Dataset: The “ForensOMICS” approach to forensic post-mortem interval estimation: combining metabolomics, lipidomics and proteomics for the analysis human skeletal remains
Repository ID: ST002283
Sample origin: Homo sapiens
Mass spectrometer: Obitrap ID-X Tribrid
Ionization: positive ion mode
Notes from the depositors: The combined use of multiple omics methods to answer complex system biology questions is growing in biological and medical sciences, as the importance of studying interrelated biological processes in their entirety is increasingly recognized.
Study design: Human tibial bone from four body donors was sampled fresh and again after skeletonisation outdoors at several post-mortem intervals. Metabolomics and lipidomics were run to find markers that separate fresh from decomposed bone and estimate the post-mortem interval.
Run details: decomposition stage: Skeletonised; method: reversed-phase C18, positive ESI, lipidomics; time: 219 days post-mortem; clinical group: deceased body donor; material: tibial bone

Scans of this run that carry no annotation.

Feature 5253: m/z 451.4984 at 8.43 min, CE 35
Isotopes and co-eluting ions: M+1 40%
strong (>30%): 451.498
weak (<5%): 171.048 205.216 255.027

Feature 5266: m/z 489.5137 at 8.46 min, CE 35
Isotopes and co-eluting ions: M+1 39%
strong (>30%): 489.513
weak (<5%): 173.462 429.367

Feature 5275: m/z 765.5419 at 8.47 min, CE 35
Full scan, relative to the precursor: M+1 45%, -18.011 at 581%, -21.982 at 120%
strong (>30%): 765.543
medium (5-30%): 691.508 733.517
weak (<5%): 85.059 85.062 123.856 123.901 126.057 132.127 170.849 243.063 285.298 735.534

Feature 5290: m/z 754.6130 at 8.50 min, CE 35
strong (>30%): 165.091
medium (5-30%): 189.112 205.122 227.127 252.174 277.746 369.873 429.372 455.336 472.413 481.351 509.382 680.536 719.580

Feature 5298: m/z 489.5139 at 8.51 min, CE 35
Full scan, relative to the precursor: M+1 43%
strong (>30%): 489.513
weak (<5%): 173.459

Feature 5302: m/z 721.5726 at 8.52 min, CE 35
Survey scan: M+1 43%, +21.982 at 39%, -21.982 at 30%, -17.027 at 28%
strong (>30%): 353.232 721.579
weak (<5%): 109.101 110.040 165.092 293.296 342.018 353.206 363.021 393.018 406.189 469.368 529.705 676.484

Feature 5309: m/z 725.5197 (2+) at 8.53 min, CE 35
strong (>30%): 133.086 173.459 177.112
medium (5-30%): 165.091 197.081 199.125 221.138 306.314 341.341 385.367 397.244 429.371 960.589 1212.881

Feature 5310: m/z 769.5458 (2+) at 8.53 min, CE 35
strong (>30%): 133.085 173.462 177.112
medium (5-30%): 147.356 147.366 221.138 265.163 385.368 397.245 429.373 761.536 769.546 960.596 1213.872

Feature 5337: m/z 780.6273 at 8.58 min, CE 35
strong (>30%): 227.128 265.086 302.184 400.156 413.731 414.320 447.482 481.352 509.385 575.503 639.610 733.202 745.595 762.662

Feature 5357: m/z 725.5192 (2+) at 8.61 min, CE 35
strong (>30%): 133.085 173.456 173.465 177.112
medium (5-30%): 182.379 221.138 251.664 382.856 746.794 789.358 820.058 906.034 973.453 1312.041

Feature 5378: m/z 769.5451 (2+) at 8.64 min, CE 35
strong (>30%): 133.085 173.459 177.112
medium (5-30%): 199.125 221.138 283.175 341.341 385.368 397.242 761.533 769.546 1004.615 1048.644 1257.901

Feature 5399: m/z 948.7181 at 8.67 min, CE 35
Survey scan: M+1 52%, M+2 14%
strong (>30%): 133.086 177.112 767.530 932.696
medium (5-30%): 117.155 134.088 188.811 213.180 930.760

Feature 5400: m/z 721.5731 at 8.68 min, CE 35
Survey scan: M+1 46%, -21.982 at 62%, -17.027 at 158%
strong (>30%): 721.578
medium (5-30%): 293.297 353.232
weak (<5%): 157.083 202.797 291.037 296.791 301.212 445.876 465.349

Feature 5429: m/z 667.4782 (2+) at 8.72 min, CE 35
strong (>30%): 133.085 173.460
medium (5-30%): 177.112 178.114 221.138 224.630 253.939 283.261 311.294 476.308 669.420 673.208 917.044 1230.170

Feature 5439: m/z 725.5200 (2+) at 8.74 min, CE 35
strong (>30%): 133.086 173.461 727.607
medium (5-30%): 165.091 177.112 367.337 369.352 429.373 430.374 577.517 709.610 727.025 727.700 1148.938

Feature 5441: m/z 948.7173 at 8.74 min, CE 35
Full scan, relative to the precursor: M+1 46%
strong (>30%): 121.898 133.007 133.086 140.831 247.193 284.321 389.313 503.172 571.196 584.002 628.282

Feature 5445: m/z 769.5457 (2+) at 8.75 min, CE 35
strong (>30%): 133.085 173.458 177.112 221.138 769.544
medium (5-30%): 173.467 175.096 243.151 309.189 385.367 429.374 761.535 846.563 1345.949

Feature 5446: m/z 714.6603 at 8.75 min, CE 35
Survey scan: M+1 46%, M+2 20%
strong (>30%): 83.049 89.060 113.060 133.086 190.044 283.264 363.172 367.166 369.354 425.860 441.324 475.301 551.505 703.504

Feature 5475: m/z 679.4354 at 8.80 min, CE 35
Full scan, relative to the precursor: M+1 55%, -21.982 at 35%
strong (>30%): 511.242
medium (5-30%): 343.055 399.118 455.180 567.304 623.367
weak (<5%): 86.074 305.076 323.086 365.766 410.469 679.440

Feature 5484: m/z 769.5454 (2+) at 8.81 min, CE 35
strong (>30%): 133.085 173.461 177.112
medium (5-30%): 221.138 265.164 309.189 377.013 475.701 645.398 761.535 796.476 960.587 1257.896 1345.961

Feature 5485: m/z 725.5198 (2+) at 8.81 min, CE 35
strong (>30%): 133.086 173.463 456.184 511.242 512.246
medium (5-30%): 177.112 199.125 221.138 400.122 455.181 513.244 568.307 624.371 680.433

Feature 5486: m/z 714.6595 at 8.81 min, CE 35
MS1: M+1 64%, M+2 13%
strong (>30%): 81.070 85.065 113.060 133.847 165.092 173.081 185.082 268.265 283.264 369.354 386.344 387.347 407.071 551.507

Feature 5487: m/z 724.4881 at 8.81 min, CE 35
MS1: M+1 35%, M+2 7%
strong (>30%): 455.184 511.246 567.309
medium (5-30%): 343.058 399.121 623.372 679.435
weak (<5%): 511.179 511.200

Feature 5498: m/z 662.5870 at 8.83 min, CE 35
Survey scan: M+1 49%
strong (>30%): 662.586
weak (<5%): 173.455 173.465 644.573

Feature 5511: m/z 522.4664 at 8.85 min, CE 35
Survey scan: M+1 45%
strong (>30%): 504.456 522.466

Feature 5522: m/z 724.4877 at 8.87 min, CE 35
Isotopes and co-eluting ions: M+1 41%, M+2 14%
strong (>30%): 455.184 511.246 567.309
medium (5-30%): 343.058 399.121 623.372 679.436
weak (<5%): 305.078 511.179 511.200

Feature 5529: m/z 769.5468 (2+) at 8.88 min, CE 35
strong (>30%): 133.086 147.357 173.456 173.466 177.112
medium (5-30%): 147.347 199.125 221.138 265.164 341.341 429.373 761.535 784.485 1004.622

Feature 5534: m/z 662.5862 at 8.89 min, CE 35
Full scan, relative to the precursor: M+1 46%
strong (>30%): 662.586
weak (<5%): 90.056 348.200 495.264

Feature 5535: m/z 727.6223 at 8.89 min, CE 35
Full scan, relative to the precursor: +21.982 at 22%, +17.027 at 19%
strong (>30%): 165.091 429.372 447.383 727.616
medium (5-30%): 89.059 133.086 135.080 163.111 177.090 191.106 205.122 513.244 514.246 709.610

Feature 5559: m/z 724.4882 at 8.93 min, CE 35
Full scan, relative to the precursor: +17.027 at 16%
strong (>30%): 455.184 511.246 567.309
medium (5-30%): 343.057 369.354 399.121 623.372 679.433
weak (<5%): 87.044 89.060 95.086 147.117 243.113 293.212

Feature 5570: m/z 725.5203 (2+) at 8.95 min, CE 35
strong (>30%): 133.085 173.458 177.112
medium (5-30%): 134.089 173.467 221.138 369.351 385.369 430.376 512.244 513.248 591.366 935.392 1169.849

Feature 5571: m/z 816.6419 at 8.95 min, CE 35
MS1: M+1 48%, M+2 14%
strong (>30%): 184.073
medium (5-30%): 124.999 185.076 186.077 800.614
weak (<5%): 89.059 133.085 177.112 260.809 389.391 803.140

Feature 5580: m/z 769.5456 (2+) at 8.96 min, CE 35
strong (>30%): 133.086 173.457 173.466 177.112 221.138
medium (5-30%): 243.150 341.342 397.244 429.373 598.822 744.109 761.532 960.585 1219.229

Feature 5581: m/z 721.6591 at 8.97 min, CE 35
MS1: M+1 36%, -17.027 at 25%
strong (>30%): 293.297
medium (5-30%): 165.092 721.664
weak (<5%): 293.268

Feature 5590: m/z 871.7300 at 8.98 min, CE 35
strong (>30%): 118.912 157.197 233.777 264.268 274.811 335.957 413.812 501.761 646.612 673.311 756.507 808.669

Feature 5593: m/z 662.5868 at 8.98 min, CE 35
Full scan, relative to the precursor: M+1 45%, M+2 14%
strong (>30%): 662.586
weak (<5%): 147.362 173.462 644.577

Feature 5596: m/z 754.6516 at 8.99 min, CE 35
strong (>30%): 89.059 133.086 160.865 165.090 367.151 373.778 416.384 429.373 430.374 447.384 605.498 624.621 703.365 754.644

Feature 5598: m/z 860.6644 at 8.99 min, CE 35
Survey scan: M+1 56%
strong (>30%): 133.085 177.112 264.068 375.047 412.308 543.263 560.876 844.642
medium (5-30%): 115.041 122.914 157.935 246.904 264.129 445.385

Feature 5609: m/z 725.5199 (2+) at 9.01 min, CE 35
strong (>30%): 133.085 173.464 177.112
medium (5-30%): 173.454 192.522 209.162 221.138 247.241 274.779 341.340 429.371 717.506 725.520 1212.877

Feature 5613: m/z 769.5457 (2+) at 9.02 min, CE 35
strong (>30%): 133.086 173.460 177.112
medium (5-30%): 131.070 199.124 221.138 341.341 355.792 761.530 769.541 1049.643 1136.687 1257.898 1301.929

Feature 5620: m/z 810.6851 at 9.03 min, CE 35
strong (>30%): 627.586 751.578
medium (5-30%): 109.852 113.943 126.082 133.086 146.981 151.935 172.894 174.000 264.267 489.361 651.113 711.799

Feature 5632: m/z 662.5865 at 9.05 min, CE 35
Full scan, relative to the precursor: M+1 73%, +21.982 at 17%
strong (>30%): 662.586
weak (<5%): 644.576

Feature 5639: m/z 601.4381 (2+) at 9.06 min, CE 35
strong (>30%): 133.086 173.461 177.112
medium (5-30%): 134.089 167.965 221.138 249.025 263.020 293.555 313.308 417.259 585.446 593.423 785.496

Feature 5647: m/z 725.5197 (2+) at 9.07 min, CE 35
strong (>30%): 133.086 147.346 147.356 147.366 165.091 173.456 173.465 383.331 429.371 537.490 709.612 727.615
medium (5-30%): 147.375 430.374

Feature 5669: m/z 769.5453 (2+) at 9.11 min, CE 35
strong (>30%): 133.085 173.462 177.112
medium (5-30%): 131.070 199.125 221.138 311.051 341.341 385.369 426.403 761.536 1124.827 1212.875 1233.207

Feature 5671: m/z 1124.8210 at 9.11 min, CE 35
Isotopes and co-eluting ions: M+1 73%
strong (>30%): 133.085 284.305 306.323 309.191 318.260 426.245 427.943 497.494 565.123 605.531 653.716 800.118 822.682 966.852

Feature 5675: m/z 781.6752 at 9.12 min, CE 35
strong (>30%): 763.665 781.675
medium (5-30%): 104.964 109.101 131.920 147.117 209.951 314.932 467.013 501.517 531.673 604.536 670.067

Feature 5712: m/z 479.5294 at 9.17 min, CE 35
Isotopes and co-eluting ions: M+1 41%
strong (>30%): 479.529
weak (<5%): 479.447

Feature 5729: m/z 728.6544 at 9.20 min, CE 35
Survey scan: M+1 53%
strong (>30%): 165.092 282.281
medium (5-30%): 252.270 263.202 264.270 300.291 682.626 692.609 710.621
weak (<5%): 83.086 89.060 95.086 133.087 264.206

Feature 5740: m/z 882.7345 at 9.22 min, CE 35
strong (>30%): 124.063 163.987 191.812 203.079 258.752 382.347 441.780 485.139 661.971

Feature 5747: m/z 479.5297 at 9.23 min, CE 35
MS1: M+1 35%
strong (>30%): 479.529
weak (<5%): 173.463

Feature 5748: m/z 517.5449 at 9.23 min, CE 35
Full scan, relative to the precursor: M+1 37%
strong (>30%): 517.544
weak (<5%): 517.371 517.452 517.471

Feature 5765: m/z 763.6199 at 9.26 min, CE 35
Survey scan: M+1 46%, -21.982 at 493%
strong (>30%): 763.619
medium (5-30%): 335.341 469.365
weak (<5%): 165.090 181.038 205.799 317.294 335.305 425.299 451.354 479.313 549.464 579.437 745.609

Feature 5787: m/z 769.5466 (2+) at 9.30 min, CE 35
strong (>30%): 133.086 173.462 177.112
medium (5-30%): 131.070 221.138 243.151 265.164 309.190 333.779 341.341 385.368 430.380 769.546 1300.922

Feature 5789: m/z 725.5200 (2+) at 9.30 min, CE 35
strong (>30%): 133.086 173.456 173.465 177.112 453.358
medium (5-30%): 221.138 260.624 342.343 369.351 551.499 965.243 1026.425 1125.819 1193.767

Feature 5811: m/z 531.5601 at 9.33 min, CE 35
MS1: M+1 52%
strong (>30%): 531.560
weak (<5%): 90.954 139.152 174.087 232.752 260.172 286.925 296.338 358.180 398.242

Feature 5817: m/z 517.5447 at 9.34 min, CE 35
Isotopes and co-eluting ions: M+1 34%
strong (>30%): 517.545
weak (<5%): 173.462

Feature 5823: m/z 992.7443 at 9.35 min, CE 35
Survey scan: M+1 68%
strong (>30%): 133.086 140.172 146.907 153.967 196.009 217.133 242.018 256.967 308.207 330.912 731.282 829.463 914.400 925.720

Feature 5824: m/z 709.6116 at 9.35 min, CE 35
strong (>30%): 495.269 496.273 552.335 608.398 664.461
medium (5-30%): 89.060 327.080 383.144 384.147 439.206 440.210 551.332 607.395 709.620

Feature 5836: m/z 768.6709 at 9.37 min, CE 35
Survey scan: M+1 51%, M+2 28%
strong (>30%): 87.044 89.060 165.090 165.206 203.071 217.884 262.242 264.820 321.288 385.682 391.482 416.421 587.896

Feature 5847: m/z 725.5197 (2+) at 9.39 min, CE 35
strong (>30%): 133.085 165.091 173.456 173.466 708.645 709.612 727.616
medium (5-30%): 177.112 369.352 429.372 444.383 681.617 691.600 829.105

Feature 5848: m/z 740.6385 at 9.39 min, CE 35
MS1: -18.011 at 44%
strong (>30%): 467.372 551.502
medium (5-30%): 109.101
weak (<5%): 85.101 95.085 155.106 165.091 173.117 239.236 369.350 439.341 467.333 495.404 717.503

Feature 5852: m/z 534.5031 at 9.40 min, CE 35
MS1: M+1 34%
strong (>30%): 534.502
weak (<5%): 73.028 89.059 133.086 516.532

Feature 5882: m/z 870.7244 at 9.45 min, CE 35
strong (>30%): 168.966 184.072 210.965 219.824 231.044 264.270 286.066 372.105 442.387 511.148 548.880 590.744 673.065

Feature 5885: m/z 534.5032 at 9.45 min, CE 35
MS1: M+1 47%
strong (>30%): 534.502
weak (<5%): 89.059 133.085 516.532

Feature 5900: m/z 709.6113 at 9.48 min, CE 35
strong (>30%): 440.210 495.270 496.273 552.335 608.398 664.461 709.618
medium (5-30%): 327.079 383.144 384.147 439.207 551.332 607.394 691.608

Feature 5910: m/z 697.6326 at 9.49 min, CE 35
strong (>30%): 83.033 89.059 101.138 113.059 165.090 344.134 366.175 401.919 452.509 497.912 697.636

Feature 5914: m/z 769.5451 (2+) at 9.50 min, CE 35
strong (>30%): 133.086 173.458 177.112
medium (5-30%): 173.468 199.125 221.138 229.652 323.057 430.379 631.126 761.538 769.547 904.698 1081.933

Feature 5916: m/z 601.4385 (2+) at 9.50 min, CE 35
strong (>30%): 133.085 173.461 177.112 262.252
medium (5-30%): 117.091 134.089 199.125 221.138 243.653 417.257 593.428 593.927 798.492 1010.745

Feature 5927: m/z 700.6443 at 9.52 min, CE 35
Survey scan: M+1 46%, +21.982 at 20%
strong (>30%): 282.281 682.638
medium (5-30%): 95.086 252.270 264.270 265.254 300.292 376.324 646.617 664.629 700.648
weak (<5%): 81.070 89.060 133.087

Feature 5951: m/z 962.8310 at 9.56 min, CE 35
strong (>30%): 533.505 534.506
medium (5-30%): 113.942 153.961 166.107 432.187 436.087 557.625 615.497 651.738 715.961

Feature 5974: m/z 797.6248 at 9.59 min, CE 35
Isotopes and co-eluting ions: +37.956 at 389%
strong (>30%): 797.626
medium (5-30%): 133.085 156.969 165.881 184.073 227.200 305.147 315.103 320.746 351.299 515.367 545.226 565.507 654.372

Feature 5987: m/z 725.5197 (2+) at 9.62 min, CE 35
strong (>30%): 133.086 173.462 369.352
medium (5-30%): 165.090 177.112 197.080 221.138 413.299 429.372 691.600 708.648 709.611 727.620 1063.087

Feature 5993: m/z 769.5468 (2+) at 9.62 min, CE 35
strong (>30%): 133.085 173.457 177.112
medium (5-30%): 173.467 221.138 340.249 385.366 430.380 441.281 677.531 682.622 702.562 761.530 1474.740

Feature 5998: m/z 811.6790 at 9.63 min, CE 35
strong (>30%): 134.870 165.090 175.922 176.004 227.128 245.725 258.238 264.268 265.272 283.798 344.186 510.385 606.556 631.619

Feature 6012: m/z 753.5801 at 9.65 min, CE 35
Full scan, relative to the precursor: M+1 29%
strong (>30%): 89.059 95.085 109.101 123.117 133.085 149.132 227.200 234.824 339.196 365.957 387.143 429.373 509.180 662.150

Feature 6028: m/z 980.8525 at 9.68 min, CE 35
strong (>30%): 141.153 182.909 188.175 311.294 375.892 456.170 499.580 591.467 720.723 736.925 760.915

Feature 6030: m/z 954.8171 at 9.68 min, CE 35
strong (>30%): 102.959 154.994 185.218 186.240 205.124 282.106 307.934 320.994 448.143 454.198 529.723 536.510

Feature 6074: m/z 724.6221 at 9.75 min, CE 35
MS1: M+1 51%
strong (>30%): 369.355
medium (5-30%): 89.060 123.117 133.086 135.117 142.137 157.867 203.179 293.212 366.274 381.206 667.173 708.997 724.628

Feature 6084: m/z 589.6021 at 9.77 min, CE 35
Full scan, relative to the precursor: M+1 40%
strong (>30%): 589.602
medium (5-30%): 571.592
weak (<5%): 402.062

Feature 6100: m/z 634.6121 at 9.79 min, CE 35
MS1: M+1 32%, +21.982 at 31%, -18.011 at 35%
strong (>30%): 262.252 276.268 616.602 634.617
medium (5-30%): 94.065 133.086 185.052 236.236 239.149 250.252 264.268 280.262 587.242 598.592

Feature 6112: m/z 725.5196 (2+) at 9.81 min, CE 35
strong (>30%): 197.081 709.614 727.565 727.638
medium (5-30%): 165.091 173.459 237.112 279.159 369.353 370.356 413.300 429.373 447.384 691.604

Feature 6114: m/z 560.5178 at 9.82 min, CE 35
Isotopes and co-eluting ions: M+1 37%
strong (>30%): 560.518
weak (<5%): 449.402 542.438

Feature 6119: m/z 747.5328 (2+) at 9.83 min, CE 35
strong (>30%): 749.545
medium (5-30%): 173.461 749.605

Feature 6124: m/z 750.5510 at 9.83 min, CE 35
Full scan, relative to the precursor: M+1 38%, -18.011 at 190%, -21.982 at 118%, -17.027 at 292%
strong (>30%): 750.548
medium (5-30%): 705.498 709.377
weak (<5%): 95.915 111.922 145.948 325.313 327.077 332.780 337.957 362.676 453.217 579.360 693.349

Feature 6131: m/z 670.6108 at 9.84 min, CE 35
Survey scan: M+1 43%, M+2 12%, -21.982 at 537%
strong (>30%): 670.610
weak (<5%): 173.457

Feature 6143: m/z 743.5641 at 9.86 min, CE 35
strong (>30%): 441.281 651.515 743.563
weak (<5%): 95.085 429.281 725.633

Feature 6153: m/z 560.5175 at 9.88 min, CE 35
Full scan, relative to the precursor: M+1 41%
strong (>30%): 560.518
weak (<5%): 449.402 542.440

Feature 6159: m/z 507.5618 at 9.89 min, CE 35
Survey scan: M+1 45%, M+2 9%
strong (>30%): 507.560
weak (<5%): 89.059 149.096 195.100

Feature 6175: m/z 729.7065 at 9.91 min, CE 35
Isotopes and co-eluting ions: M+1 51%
strong (>30%): 282.281 666.644 684.654
medium (5-30%): 252.270 264.270 265.254 300.292 648.633 711.626
weak (<5%): 86.060 95.086 270.281 384.387 630.622

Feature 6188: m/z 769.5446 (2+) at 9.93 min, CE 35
strong (>30%): 441.282 677.531
medium (5-30%): 133.085 173.460 177.112 221.137 442.285 468.377 580.535 678.534
weak (<5%): 199.125 429.281 467.373 496.407
